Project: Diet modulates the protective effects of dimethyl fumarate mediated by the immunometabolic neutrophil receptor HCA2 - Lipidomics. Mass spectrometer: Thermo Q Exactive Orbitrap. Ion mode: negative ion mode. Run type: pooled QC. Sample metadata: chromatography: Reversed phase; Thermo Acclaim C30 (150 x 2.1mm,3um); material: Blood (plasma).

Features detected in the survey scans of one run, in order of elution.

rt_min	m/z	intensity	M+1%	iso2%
8.29	1221.781	7.8e5	91	-
8.29	742.530	4.5e5	-	-
8.29	1544.081	1.9e5	104	-
8.29	789.583	1.5e5	-	-
8.29	804.558	9.4e4	-	-
8.35	1792.092	8.5e5	-	-
8.35	1674.098	4.8e5	85	-
8.35	1054.523	4.6e5	58	-
8.35	810.566	3.7e5	-	-
8.35	1758.088	2.7e5	-	-
8.35	1571.108	2.2e5	-	-
8.35	1122.510	9.1e4	-	-
8.39	2426.666	9.1e5	184	-
8.39	1632.119	8.4e5	119	84
8.39	602.482	7.8e5	37	-
8.39	1794.102	4.8e5	69	-
8.39	791.485	4.6e5	33	-
8.39	770.512	4.0e5	-	-
8.39	1595.107	3.8e5	61	-
8.39	1620.118	3.6e5	-	-
8.39	1530.128	3.3e5	92	-
8.39	1503.108	3.3e5	-	-
8.39	2440.677	3.1e5	-	-
8.39	2438.673	2.8e5	-	-
8.39	1569.141	1.9e5	-	-
8.39	2402.657	1.8e5	-	-
8.39	933.566	1.6e5	-	-
8.46	2385.695	8.1e5	-	-
8.46	2258.690	8.0e5	-	-
8.46	1689.100	7.5e5	89	63
8.46	1518.122	6.4e5	118	-
8.46	688.492	6.3e5	-	-
8.46	791.588	4.9e5	63	-
8.46	2323.671	4.1e5	161	-
8.46	867.549	3.7e5	-	-
8.46	737.539	3.2e5	-	-
8.46	780.518	3.0e5	-	-
8.46	558.460	2.3e5	-	-
8.46	1587.106	2.2e5	-	-
8.46	764.554	1.7e5	-	-
8.46	755.540	1.7e5	-	-
8.52	820.572	8.8e5	-	-
8.52	1557.088	7.9e5	-	-
8.52	2488.689	7.9e5	69	-
8.52	1648.133	5.5e5	-	-
8.52	890.592	5.0e5	52	-
8.52	2453.679	4.5e5	-	-
8.52	2491.691	2.0e5	-	-
8.52	1759.089	1.9e5	-	-
8.58	818.516	2.7e5	-	-
8.58	920.605	2.7e5	-	-
8.58	1602.076	2.5e5	-	-
8.58	866.546	1.6e5	-	-
8.64	1582.095	8.9e5	95	-
8.64	771.519	2.1e5	-	-
8.69	1424.825	4.3e5	-	-
8.69	980.511	3.8e5	-	-
8.69	909.554	3.1e5	-	-
8.75	2407.646	6.4e5	105	-
8.75	1744.092	5.2e5	100	-
8.75	557.457	4.9e5	-	-
8.75	1529.127	4.6e5	-	-
8.75	1694.081	2.4e5	-	-
8.75	2382.646	1.8e5	-	-
8.80	1622.133	7.7e5	-	-
8.80	1624.143	6.4e5	-	-
8.80	768.489	4.7e5	-	-
8.80	2433.667	3.1e5	-	-
8.80	2525.649	3.1e5	-	-
8.80	2414.674	3.0e5	-	-
8.80	1604.089	2.8e5	-	-
8.80	963.538	2.7e5	-	-
8.87	746.513	4.7e5	-	-
8.87	843.547	4.4e5	-	-
8.87	819.531	4.0e5	-	-
8.87	1600.092	2.6e5	-	-
8.99	2436.671	7.6e5	-	-
8.99	2410.654	5.9e5	-	-
9.05	257.525	8.8e5	-	-
9.05	279.233	7.4e5	-	-
9.05	1604.144	6.7e5	79	-
9.05	671.466	4.7e5	-	-
9.05	2331.680	3.3e5	144	75
9.05	884.565	3.3e5	-	-
9.05	844.572	3.1e5	-	-
9.11	794.532	8.2e5	-	-
9.11	257.748	8.2e5	-	-
9.11	803.164	6.7e5	-	-
9.11	689.561	6.2e5	-	-
9.11	1617.095	5.5e5	-	-
9.11	1550.100	5.5e5	84	-
9.11	1507.142	4.6e5	-	-
9.11	948.491	3.9e5	-	-
9.11	480.309	1.7e5	-	-
9.16	819.549	7.6e5	-	-
9.16	848.543	7.2e5	61	-
9.16	343.995	7.0e5	-	-
9.16	810.526	5.8e5	-	-
9.16	559.473	5.6e5	-	-
9.16	260.527	4.1e5	-	-
9.16	561.488	4.0e5	-	-
9.16	1667.112	3.4e5	-	-
9.23	834.565	8.6e5	52	-
9.23	2411.670	8.6e5	167	-
9.23	293.175	6.6e5	-	-
9.23	1499.084	3.5e5	-	-
9.23	1578.118	2.3e5	-	-
9.29	872.602	9.3e5	61	-
9.29	876.577	9.0e5	-	-
9.29	2437.686	8.9e5	109	-
9.29	814.561	7.1e5	-	-
9.29	818.545	6.9e5	-	-
9.29	2463.700	4.5e5	87	88
9.29	361.163	3.8e5	-	-
9.29	1696.094	3.6e5	-	-
9.29	769.502	3.4e5	-	-
9.29	2376.652	2.7e5	-	-
9.36	1722.112	7.8e5	87	50
9.36	438.098	7.7e5	-	-
9.36	1619.107	6.4e5	-	-
9.36	890.592	3.4e5	-	-
9.36	1590.061	3.1e5	-	-
9.36	860.581	2.7e5	-	-
9.36	2479.669	2.1e5	-	-
9.41	1476.857	9.1e5	-	-
9.41	938.536	8.5e5	42	-
9.41	834.528	5.1e5	-	-
9.41	767.537	3.8e5	-	-
9.41	701.559	3.3e5	-	-
9.47	1649.166	9.5e5	91	-
9.47	1623.149	7.4e5	116	-
9.47	933.579	6.4e5	66	-
9.47	1478.865	4.1e5	-	-
9.47	1648.151	2.8e5	-	-
9.52	2390.750	9.5e5	110	-
9.52	736.577	8.6e5	-	-
9.52	1609.198	5.0e5	-	-
9.52	2365.747	3.2e5	-	-
9.52	1598.137	2.6e5	60	-
9.58	2524.698	8.9e5	156	-
9.58	1761.114	8.6e5	121	73
9.58	2452.685	8.4e5	97	84
9.58	2527.707	7.9e5	65	-
9.58	1704.140	6.3e5	103	-
9.58	1632.106	5.8e5	-	-
9.58	2500.694	5.5e5	185	-
9.58	896.603	4.7e5	-	-
9.58	2420.720	4.3e5	-	-
9.58	2513.709	3.1e5	162	-
9.58	2491.711	3.0e5	-	-
9.58	2450.700	3.0e5	83	-
9.58	2487.701	2.5e5	95	-
9.58	2471.728	2.3e5	-	-
9.58	2518.679	2.2e5	67	-
9.64	885.434	9.3e5	-	-
9.64	2555.669	8.7e5	167	-
9.64	730.540	8.1e5	44	-
9.64	911.564	6.1e5	-	-
9.64	2602.657	6.0e5	134	-
9.64	912.571	5.6e5	-	-
9.64	2505.707	3.7e5	-	-
9.64	2577.648	3.6e5	170	-
9.64	2530.671	3.3e5	95	50
9.64	2605.667	3.2e5	-	-
9.64	2570.685	2.9e5	82	66
9.64	2544.676	2.8e5	90	-
9.64	2553.656	2.8e5	-	-
9.64	1862.072	2.7e5	113	-
9.64	1631.199	2.6e5	95	-
9.64	1668.112	2.5e5	-	-
9.64	2568.671	2.4e5	-	-
9.64	967.552	2.2e5	-	-
9.64	2540.686	2.1e5	-	-
9.64	1712.104	1.8e5	-	-
9.64	1015.508	1.7e5	-	-
9.64	1621.161	1.7e5	-	-
9.64	2560.687	1.7e5	-	-
9.64	2646.639	1.6e5	-	-
9.64	2565.666	1.5e5	-	-
9.71	1021.523	8.5e5	55	-
9.71	756.519	7.9e5	-	-
9.71	819.578	5.5e5	-	-
9.71	1687.175	3.9e5	107	86
9.71	1788.132	3.4e5	-	-
9.71	808.512	3.1e5	-	-
9.71	1805.099	2.7e5	133	83
9.71	749.523	2.7e5	-	-
9.71	1594.142	2.6e5	-	-
9.71	2521.681	2.5e5	103	-
9.71	2607.675	2.5e5	-	-
9.71	2615.670	2.0e5	-	-
9.71	892.609	1.7e5	-	-
9.71	1829.098	1.7e5	100	-
9.77	946.579	9.3e5	-	-
9.77	736.551	5.7e5	43	-
9.77	899.567	4.2e5	-	-
9.77	1730.152	3.6e5	74	71
9.77	1601.159	2.8e5	-	-
9.77	2466.694	1.6e5	-	-
9.77	1800.155	1.2e5	-	-
9.82	782.534	5.9e5	39	-
9.82	1748.112	5.2e5	98	67
9.82	1625.157	4.6e5	-	-
9.82	1658.132	4.1e5	47	-
9.82	948.588	1.5e5	-	-
9.82	405.189	1.0e5	-	-
9.88	997.525	9.5e5	48	-
9.88	908.564	9.4e5	58	-
9.88	791.607	9.2e5	54	-
9.88	919.617	7.9e5	50	-
9.88	1725.112	6.1e5	58	31
9.88	1713.110	4.7e5	88	-
9.88	976.551	3.4e5	60	-
9.88	987.605	2.4e5	-	-
9.88	1781.099	2.3e5	129	-
9.88	1875.096	1.1e5	-	-
9.94	990.567	5.9e5	49	-
9.94	1065.513	3.8e5	54	-
9.94	1058.556	2.0e5	-	-
10.00	832.513	8.4e5	53	15
10.00	777.540	8.1e5	-	-
10.00	708.547	4.2e5	-	-
10.00	900.500	3.7e5	-	-
10.00	938.535	2.3e5	-	-
10.00	1126.543	1.4e5	-	-
10.00	1006.523	1.1e5	-	-
10.05	816.517	4.1e5	55	-
10.10	952.551	8.2e5	-	-
10.10	948.556	7.3e5	-	-
10.10	762.567	7.1e5	47	-
10.10	1584.164	6.6e5	-	-
10.10	726.546	5.2e5	45	-
10.10	974.572	5.0e5	-	-
10.10	1020.539	3.6e5	-	-
10.10	1656.143	3.3e5	-	-
10.10	1679.173	2.6e5	-	-
10.10	1654.137	2.5e5	-	-
10.10	1042.561	2.3e5	-	-
10.10	826.599	1.8e5	-	-
10.10	1570.139	1.7e5	80	-
10.10	1722.128	1.6e5	77	-
10.10	858.527	1.5e5	-	-
10.10	702.545	1.5e5	-	-
10.10	1743.161	1.4e5	-	-
10.15	1596.157	9.3e5	82	41
10.15	806.536	8.4e5	50	-
10.15	1626.172	6.2e5	102	50
10.15	1668.145	5.7e5	96	-
10.15	361.163	4.2e5	-	-
10.15	767.543	3.5e5	-	-
10.15	1736.132	3.2e5	-	-
10.15	782.571	3.2e5	47	-
10.15	786.531	3.1e5	-	-
10.15	1762.145	2.2e5	-	-
10.15	794.535	1.8e5	-	-
10.15	978.565	1.8e5	50	-
10.15	1517.115	1.8e5	-	-
10.15	2462.733	1.6e5	148	-
10.15	2452.713	1.4e5	-	-
10.15	2437.725	1.4e5	-	-
10.15	1792.118	1.0e5	-	-
10.15	2507.680	9.6e4	-	-
10.20	1748.128	7.2e5	88	-
10.20	1032.539	6.6e5	59	-
10.20	1691.177	6.4e5	-	-
10.20	1775.146	4.1e5	-	-
10.20	293.176	4.1e5	-	-
10.20	910.579	4.0e5	-	-
10.20	1532.105	3.5e5	92	45
10.20	1816.116	3.4e5	76	-
10.20	832.589	3.4e5	-	-
10.20	872.604	3.2e5	-	-
10.20	1648.188	3.1e5	-	-
10.20	1100.526	2.3e5	-	-
10.20	845.565	2.3e5	-	-
10.20	1801.149	1.9e5	50	-
10.20	1843.133	1.7e5	-	-
10.20	2475.723	1.7e5	-	-
10.20	2407.745	1.5e5	-	-
10.20	2410.724	1.4e5	-	-
10.27	1799.145	6.8e5	-	-
10.27	752.524	6.5e5	-	-
10.27	1650.180	5.7e5	101	-
10.27	775.536	5.4e5	-	-
10.27	1558.113	2.7e5	-	-
10.27	1718.163	2.4e5	-	-
10.27	854.678	1.7e5	-	-
10.27	854.507	1.7e5	-	-
10.27	992.575	1.2e5	-	-
10.27	2558.707	1.2e5	-	-
10.27	2530.712	1.1e5	150	-
10.27	1777.147	9.1e4	-	-
10.34	2446.737	6.7e5	79	59
10.34	1716.196	6.1e5	-	-
10.34	922.619	5.6e5	-	-
10.34	2515.727	3.4e5	73	37
10.34	2513.725	2.6e5	-	-
10.34	2396.723	2.2e5	-	-
10.34	2458.752	1.2e5	-	-
10.34	2599.697	9.8e4	-	-
10.38	864.613	8.4e5	53	-
10.38	773.535	7.2e5	-	-
10.38	728.560	7.1e5	53	-
10.38	1721.158	6.2e5	-	-
10.38	1562.133	5.6e5	-	-
10.38	1677.184	5.3e5	71	-
10.38	877.647	4.6e5	-	-
10.38	1745.163	3.5e5	92	-
10.38	2473.751	3.0e5	-	-
10.38	2540.734	2.7e5	89	-
10.38	2421.736	2.4e5	114	-
10.38	1697.156	2.0e5	-	-
10.38	1572.155	2.0e5	101	-
10.45	836.583	7.8e5	-	-
10.45	2465.720	4.6e5	85	90
10.45	2371.722	4.4e5	-	-
10.45	2347.715	3.0e5	123	-
10.45	2345.703	2.5e5	-	-
10.45	2535.708	1.7e5	-	-
10.51	1647.146	7.1e5	89	47
10.51	1702.132	4.4e5	-	-
10.51	1549.164	4.3e5	-	-
10.51	2367.710	3.7e5	-	-
10.51	1574.171	3.3e5	-	-
10.56	866.590	9.5e5	50	-
10.56	1578.165	9.0e5	74	-
10.56	795.547	6.3e5	69	-
10.56	805.189	5.0e5	218	-
10.56	803.983	4.6e5	-	-
10.56	886.580	4.5e5	-	-
10.56	1555.127	4.0e5	88	-
10.56	281.248	4.0e5	-	-
10.56	1603.166	3.2e5	-	-
10.56	2406.710	2.5e5	-	-
10.56	2187.416	2.5e5	-	-
10.56	2408.705	2.3e5	-	-
10.63	940.551	8.8e5	-	-
10.63	750.544	7.1e5	-	-
10.63	2460.696	5.2e5	92	-
10.63	821.564	5.0e5	-	-
10.63	934.534	1.8e5	-	-
10.63	2528.693	1.7e5	-	-
10.69	740.524	7.6e5	36	-
10.69	2444.733	3.9e5	-	-
10.69	2441.724	3.0e5	139	-
10.75	808.550	4.9e5	42	-
10.75	2468.742	4.1e5	-	-
10.75	1628.180	3.0e5	-	-
10.75	1751.146	2.2e5	-	-
10.75	1547.521	2.1e5	-	-
10.80	871.577	7.4e5	-	-
10.80	1600.130	6.9e5	111	-
10.80	1610.137	5.8e5	84	56
10.80	2517.751	4.7e5	-	-
10.80	2499.777	4.1e5	121	104
10.80	2410.712	3.4e5	-	-
10.80	1648.189	3.0e5	114	-
10.80	1689.187	2.7e5	-	-
10.80	741.590	2.5e5	-	-
10.80	303.232	1.9e5	-	-
10.80	275.083	1.5e5	-	-
10.86	795.519	7.7e5	38	-
10.86	1678.205	6.9e5	128	77
10.86	854.459	6.7e5	-	-
10.86	274.981	4.8e5	-	-
10.86	1654.155	4.7e5	101	76
10.86	1681.176	4.3e5	-	-
10.86	896.604	4.1e5	40	-
10.86	275.092	3.8e5	-	-
10.86	274.869	3.1e5	59	-
10.86	2464.740	2.4e5	-	-
10.86	2560.727	2.4e5	-	-
10.86	2489.774	2.1e5	87	-
10.86	416.047	2.0e5	-	-
10.86	1153.587	1.9e5	-	-
10.86	416.298	1.7e5	-	-
10.91	2611.740	6.9e5	47	-
10.91	936.598	4.9e5	55	-
10.91	2609.731	4.6e5	-	-
10.91	984.553	1.9e5	-	-
10.95	700.528	4.5e5	-	-
10.95	840.609	4.3e5	-	-
10.95	1750.148	2.5e5	-	-
11.01	1776.154	6.0e5	128	-
11.01	2483.748	5.8e5	98	86
11.06	2376.753	8.0e5	64	30
11.06	859.621	6.5e5	-	-
11.06	1639.236	6.2e5	-	-
11.06	1129.591	2.5e5	-	-
11.06	1655.202	2.3e5	-	-
11.12	267.092	9.3e5	-	-
11.12	774.545	7.2e5	-	-
11.12	266.869	6.7e5	66	-
11.12	1617.410	6.5e5	-	-
11.12	1606.155	5.6e5	114	99
11.12	1502.117	4.7e5	85	-
11.12	1633.186	4.1e5	71	-
11.12	404.298	4.0e5	-	-
11.12	872.604	3.7e5	-	-
11.12	404.047	3.5e5	51	-
